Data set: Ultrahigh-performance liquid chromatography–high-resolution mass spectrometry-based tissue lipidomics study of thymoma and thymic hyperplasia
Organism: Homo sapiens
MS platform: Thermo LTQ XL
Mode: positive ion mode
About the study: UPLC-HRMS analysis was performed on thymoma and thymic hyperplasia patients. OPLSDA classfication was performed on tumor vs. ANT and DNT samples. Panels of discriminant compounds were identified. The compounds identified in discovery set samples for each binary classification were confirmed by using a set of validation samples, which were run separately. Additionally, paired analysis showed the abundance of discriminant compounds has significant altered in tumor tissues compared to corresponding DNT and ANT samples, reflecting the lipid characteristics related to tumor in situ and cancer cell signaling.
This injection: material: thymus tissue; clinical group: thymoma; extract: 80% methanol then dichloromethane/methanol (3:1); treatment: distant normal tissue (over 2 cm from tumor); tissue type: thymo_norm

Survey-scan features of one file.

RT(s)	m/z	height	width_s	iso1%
967	980.801	9.3e3	12	60
968	948.801	2.8e4	9	-
968	882.753	1.8e4	16	82
968	144.102	9.3e3	23	-
969	163.227	4.3e4	6	-
969	874.777	3.7e4	7	-
969	865.668	3.5e4	13	49
969	384.336	2.6e4	38	33
969	830.722	1.4e4	17	-
969	894.784	1.4e4	4	-
969	429.422	1.2e4	3	-
970	849.693	4.0e4	11	57
970	920.826	2.6e4	43	-
970	1006.819	1.1e4	14	71
971	429.419	1.5e4	7	-
971	895.812	1.0e4	21	-
972	940.794	9.7e3	15	83
973	844.715	1.9e4	11	63
973	966.184	1.0e4	11	-
973	800.467	9.9e3	15	-
974	102.757	3.6e4	13	-
974	897.807	3.3e4	10	-
974	871.789	2.9e4	10	-
974	927.808	1.7e4	14	-
974	974.815	1.2e4	16	-
974	224.196	1.2e4	9	-
974	874.761	1.1e4	9	-
974	217.692	9.9e3	13	-
975	901.724	8.6e4	15	52
975	875.709	8.3e4	13	53
975	917.697	7.9e4	14	60
975	198.248	2.6e4	16	-
975	1068.348	1.9e4	9	70
975	200.118	1.8e4	9	-
975	102.869	1.5e4	6	-
975	872.738	1.3e4	8	-
975	938.812	1.1e4	14	53
976	821.726	1.1e4	8	-
976	870.823	1.1e4	6	-
976	938.791	1.0e4	10	-
977	891.683	6.6e4	14	59
977	754.691	2.5e4	17	58
977	338.333	1.4e4	16	-
977	975.819	1.2e4	11	-
977	896.685	1.1e4	7	-
977	870.673	1.1e4	11	-
977	768.688	2.1e4	17	-
977	871.724	1.8e4	6	-
978	780.707	7.3e4	15	50
978	849.837	1.8e4	5	61
978	897.739	1.3e4	8	77
978	870.702	1.1e4	8	-
979	806.723	1.0e5	13	50
979	832.738	8.4e4	11	57
979	830.795	1.2e4	10	42
979	385.340	9.4e3	17	-
980	429.368	1.1e4	23	-
981	976.831	1.3e4	6	70
981	163.339	1.0e4	7	-
981	663.452	9.8e3	17	-
982	912.799	1.8e4	7	-
982	943.713	1.6e4	6	69
982	927.738	1.6e4	6	52
983	102.533	7.1e4	6	-
983	102.645	4.2e4	6	-
983	163.227	2.6e4	5	-
983	952.820	1.3e4	5	-
984	910.783	1.3e4	22	-
985	799.678	1.4e4	5	44
985	815.653	9.5e3	5	-
986	768.706	7.5e4	14	41
986	825.694	3.6e4	9	57
986	841.669	2.4e4	8	52
986	824.763	9.6e3	5	-
987	851.709	6.7e4	7	51
987	867.683	4.6e4	7	58
987	1187.052	1.1e4	13	-
987	847.836	1.1e4	4	-
988	198.247	3.3e4	8	-
988	873.713	2.3e4	13	50
988	1143.366	1.5e4	11	84
988	211.692	1.2e4	12	-
988	384.371	1.1e4	9	-
988	898.743	5.1e4	5	-
988	873.654	2.0e4	8	-
988	850.763	1.4e4	10	-
989	338.328	2.1e4	9	-
989	916.795	1.8e4	15	-
989	873.919	1.1e4	7	-
989	874.641	1.1e4	6	-
990	903.739	9.5e4	14	54
990	873.743	8.3e4	11	-
990	919.712	7.6e4	15	78
990	899.755	4.7e4	9	-
990	218.196	4.2e4	11	-
990	901.825	4.0e4	13	-
990	903.808	3.6e4	14	-
990	846.795	3.5e4	13	-
990	224.699	2.5e4	11	27
990	218.446	2.3e4	12	-
990	899.711	2.3e4	10	-
990	847.734	2.2e4	13	-
990	800.470	2.2e4	10	-
990	846.837	2.2e4	10	-
990	872.988	2.1e4	7	-
990	273.494	2.0e4	17	-
990	874.735	2.0e4	6	-
990	872.572	2.0e4	7	170
990	873.906	1.7e4	6	-
990	1044.840	1.7e4	12	-
990	339.335	1.7e4	9	-
990	855.747	1.5e4	6	-
990	856.746	1.5e4	14	-
990	224.950	1.5e4	8	-
990	873.623	1.4e4	8	-
990	1008.834	1.3e4	12	-
990	1043.836	1.2e4	13	-
990	618.358	1.2e4	12	-
990	911.787	1.1e4	20	-
990	982.816	1.1e4	11	-
990	218.321	1.0e4	10	-
990	896.705	1.0e4	12	-
990	770.713	9.9e3	18	-
990	1188.053	9.7e3	15	-
991	200.120	3.9e4	12	-
991	873.686	3.8e4	6	-
991	848.787	2.4e4	10	-
991	966.182	1.6e4	12	-
991	846.630	1.4e4	12	-
991	872.556	1.4e4	12	231
991	872.525	1.3e4	5	-
991	241.547	1.2e4	9	-
991	940.808	1.2e4	13	-
991	873.608	1.1e4	10	-
991	882.760	9.8e3	12	-
992	200.119	3.6e4	6	-
992	872.876	2.6e4	10	-
992	872.948	2.2e4	6	-
992	914.789	1.9e4	10	-
992	873.671	1.6e4	8	-
992	942.810	1.5e4	8	85
992	238.095	1.3e4	13	-
992	244.191	1.0e4	11	-
993	898.819	8.5e4	12	59
993	873.825	8.3e4	4	35
993	898.749	7.4e4	13	58
993	898.832	7.1e4	11	59
993	898.730	4.4e4	11	65
993	847.793	1.9e4	13	-
993	820.783	1.5e4	4	-
993	954.849	1.3e4	10	-
993	941.833	1.1e4	12	-
993	359.371	9.3e3	20	-
994	231.116	1.6e4	18	-
995	783.726	2.8e4	13	-
995	898.669	1.4e4	11	-
995	898.917	1.3e4	10	-
995	385.339	1.2e4	11	-
996	102.981	2.3e4	13	-
997	384.339	3.0e4	13	-
997	384.336	2.9e4	19	-
997	872.855	2.8e4	7	-
997	200.122	2.4e4	4	-
997	846.721	1.5e4	5	-
997	872.640	1.4e4	6	-
997	876.807	1.3e4	7	-
997	384.369	1.0e4	10	-
998	782.722	6.0e4	13	-
998	914.814	3.4e4	14	72
998	912.799	2.9e4	12	59
998	384.358	2.8e4	35	-
998	384.323	1.1e4	23	-
998	436.341	1.1e4	12	-
998	784.729	1.1e4	12	-
999	102.757	7.2e4	8	-
999	102.869	3.9e4	6	-
999	929.754	1.6e4	7	60
999	940.831	1.3e4	12	-
1000	945.731	1.4e4	6	87
1000	115.122	1.0e4	13	-
1001	976.830	1.4e4	11	74
1001	863.791	1.3e4	12	-
1003	218.139	1.4e4	21	-
1005	853.726	5.9e4	18	-
1005	200.115	3.7e4	4	-
1005	383.335	1.2e4	27	-
1005	903.840	5.1e4	13	-
1005	874.647	3.6e4	12	59
1005	874.657	3.6e4	12	84
1005	849.804	3.5e4	11	-
1005	900.715	3.4e4	11	65
1005	874.579	3.0e4	9	133
1005	874.594	2.4e4	9	137
1005	875.664	2.2e4	11	-
1005	852.794	1.9e4	6	-
1005	875.581	1.8e4	10	165
1005	212.196	1.6e4	11	-
1005	900.664	1.6e4	11	-
1005	843.684	1.4e4	12	-
1005	828.713	1.1e4	14	-
1006	901.848	6.3e4	6	-
1006	218.700	5.3e4	11	-
1006	225.203	2.8e4	10	-
1006	875.626	2.6e4	5	-
1006	875.030	2.3e4	9	-
1006	800.457	2.2e4	16	-
1006	273.494	2.1e4	21	-
1006	874.508	2.0e4	6	90
1006	875.934	1.9e4	9	-
1006	875.565	1.7e4	8	156
1006	218.825	1.5e4	7	-
1006	225.454	1.5e4	9	-
1006	919.815	1.2e4	12	-
1006	858.762	1.2e4	15	-
1006	221.916	1.0e4	11	-
1007	905.754	8.9e4	16	64
1007	921.728	7.8e4	14	47
1007	283.742	6.9e4	15	-
1007	198.246	6.3e4	4	-
1007	901.756	5.0e4	12	-
1007	200.117	5.0e4	4	-
1007	877.819	4.5e4	8	-
1007	849.732	3.1e4	4	-
1007	869.701	3.1e4	17	-
1007	905.824	2.9e4	15	49
1007	218.950	2.7e4	11	-
1007	429.428	2.7e4	12	-
1007	966.205	1.9e4	16	-
1007	618.373	1.7e4	12	-
1007	198.328	1.6e4	7	-
1007	241.555	1.5e4	11	-
1007	601.488	1.4e4	5	-
1007	839.748	1.0e4	6	-
1007	315.498	9.9e3	20	-
1007	426.321	9.7e3	12	-
1008	875.707	5.3e4	11	-
1008	848.818	3.1e4	12	44
1008	874.543	2.7e4	8	-
1008	338.333	2.1e4	10	-
1008	827.710	1.9e4	15	-
1008	1045.852	1.9e4	14	100
1008	601.436	1.3e4	8	-
1008	840.742	9.5e3	6	-
1009	854.729	3.1e4	17	-
1009	874.921	2.5e4	14	67
1009	918.810	2.1e4	13	-
1009	198.166	1.3e4	8	-
1009	849.859	1.2e4	8	-
1009	380.316	1.2e4	9	-
1010	796.739	8.3e4	16	55
1010	930.837	7.9e4	14	20
1010	874.667	3.6e4	11	-
1010	874.990	2.3e4	10	-
1010	944.829	2.2e4	11	-
1010	875.973	1.7e4	7	-
1010	900.679	1.6e4	11	-
1010	978.847	1.5e4	11	-
1011	874.676	3.6e4	12	-
1011	876.827	3.1e4	15	-
1011	870.703	2.2e4	13	49
1011	902.765	2.0e4	24	-
1011	874.528	1.9e4	11	-
1011	872.749	1.3e4	12	-
1011	883.778	1.2e4	11	81
1011	917.811	1.2e4	11	-
1011	601.474	1.1e4	10	-
1012	384.357	3.1e4	10	-
1012	811.757	4.1e4	12	-
1012	111.091	1.3e4	12	-
1013	102.981	3.3e4	8	-
1013	338.328	2.2e4	12	-
1013	384.322	1.2e4	5	-
1013	874.550	1.1e4	4	-
1014	952.831	1.0e5	9	64
1014	901.849	3.5e4	6	-
1014	917.833	3.0e4	8	-
1015	942.847	1.4e4	12	56
1016	810.754	9.3e4	11	-
1016	256.264	1.0e4	5	-
1017	914.815	4.6e4	9	66
1017	916.831	4.3e4	11	-
1017	812.762	1.6e4	12	-
1018	384.358	3.0e4	19	-
1018	102.129	1.0e4	4	-
1018	1108.910	1.0e4	5	-
1018	384.373	1.0e4	8	-
1021	946.841	1.2e4	16	-
1021	198.252	5.0e4	4	-
1021	877.886	2.5e4	8	-
1021	902.899	2.1e4	14	70
1021	902.952	1.6e4	9	-
1021	384.326	1.3e4	12	-
1021	238.095	1.1e4	22	-
1022	897.730	1.1e5	14	59
1022	907.771	1.0e5	15	-
1022	877.837	7.1e4	9	40
1022	923.744	5.1e4	14	66
1022	905.857	3.7e4	15	-
1022	219.203	3.4e4	8	18
1022	200.118	3.4e4	13	-
1022	800.466	1.9e4	13	-
1022	225.707	1.8e4	9	-
1022	219.454	1.7e4	10	-
1022	909.776	1.6e4	14	-
1022	877.101	1.4e4	5	75
1022	338.334	1.4e4	8	-
1022	933.855	1.3e4	14	-
1022	877.053	1.2e4	6	-
1022	877.668	1.2e4	8	-
1022	944.863	1.2e4	19	76
1022	769.694	1.2e4	23	-
1022	225.958	1.1e4	9	-
1022	200.124	9.9e3	8	-
1022	198.170	9.5e3	8	-
1023	338.330	2.2e4	9	-
1023	871.717	2.1e4	13	-
1023	877.937	1.6e4	11	-
1023	384.371	1.4e4	8	-
1023	339.333	1.0e4	12	-
1024	876.676	2.9e4	7	56
1024	876.699	1.9e4	8	76
1024	877.926	1.9e4	6	-
1024	429.438	1.7e4	13	-
1024	957.867	1.3e4	13	-
1024	618.390	1.1e4	13	-
1024	921.832	9.5e3	8	-
1025	908.773	5.1e4	15	-
1025	200.114	2.0e4	6	-
1025	858.791	1.8e4	7	-
1025	903.733	1.4e4	17	-
1025	902.701	1.3e4	10	-
1025	876.604	1.3e4	7	211
1025	902.717	1.3e4	8	-
1025	850.739	1.1e4	9	-
1025	385.340	1.1e4	18	-
1025	877.017	9.8e3	9	-
1026	198.249	4.0e4	15	-
1026	958.878	1.3e4	25	-
1026	903.753	1.1e4	10	-
1027	855.742	3.2e4	16	82
1027	384.358	2.6e4	24	-
1027	956.862	2.1e4	12	-
1027	876.928	1.4e4	6	-
1027	1047.869	1.2e4	16	83
1027	966.233	1.2e4	15	-
1028	384.333	3.2e4	6	-
1028	903.772	2.2e4	12	-
1029	902.736	1.1e4	10	-
1030	954.847	2.8e4	14	77
1030	200.120	1.8e4	9	-
1030	920.825	1.3e4	13	-
1030	242.175	9.9e3	11	-
1031	838.787	7.1e4	11	43
1031	916.831	3.7e4	11	66
1031	918.847	3.4e4	17	54
1031	200.123	2.0e4	10	-
1031	385.342	9.6e3	4	-
1032	864.803	1.1e5	11	61
1032	876.762	3.6e4	5	69
1032	384.324	1.3e4	14	-
1037	103.429	1.8e4	7	-
1038	138.055	9.8e4	37	-
1038	925.760	3.4e4	10	59
1038	958.878	2.4e4	13	60
1038	904.872	2.2e4	8	-
1038	904.800	2.2e4	7	76
1038	121.120	1.7e4	8	-
1038	878.782	1.0e4	8	-
1039	100.650	1.1e5	9	-
1039	909.787	5.0e4	8	61
1039	100.762	2.6e4	6	-
1039	883.771	2.3e4	15	58
1039	198.252	2.0e4	7	-
1039	429.415	1.1e4	8	-
1040	103.653	9.9e3	6	-
1041	852.802	9.5e4	8	47
1042	200.120	1.4e4	8	-
1042	384.370	1.3e4	39	-
1043	899.747	1.2e4	13	-
1045	892.832	2.5e4	15	-
1045	121.120	1.8e4	9	-
1047	866.816	1.7e4	13	61
1049	384.336	3.7e4	22	-
1049	893.835	1.7e4	15	-
1049	429.393	1.5e4	18	-
1050	429.416	1.7e4	14	-
1050	200.125	9.4e3	15	-
1054	958.879	2.5e4	13	-
1057	881.835	2.8e4	11	30
1060	894.847	1.7e4	14	58
1061	920.863	2.2e4	13	64
1064	198.250	1.4e4	14	-
1065	946.877	1.2e4	14	76
1067	214.090	2.6e4	43	-
1068	960.894	2.9e4	11	-
1073	384.375	1.1e4	23	-
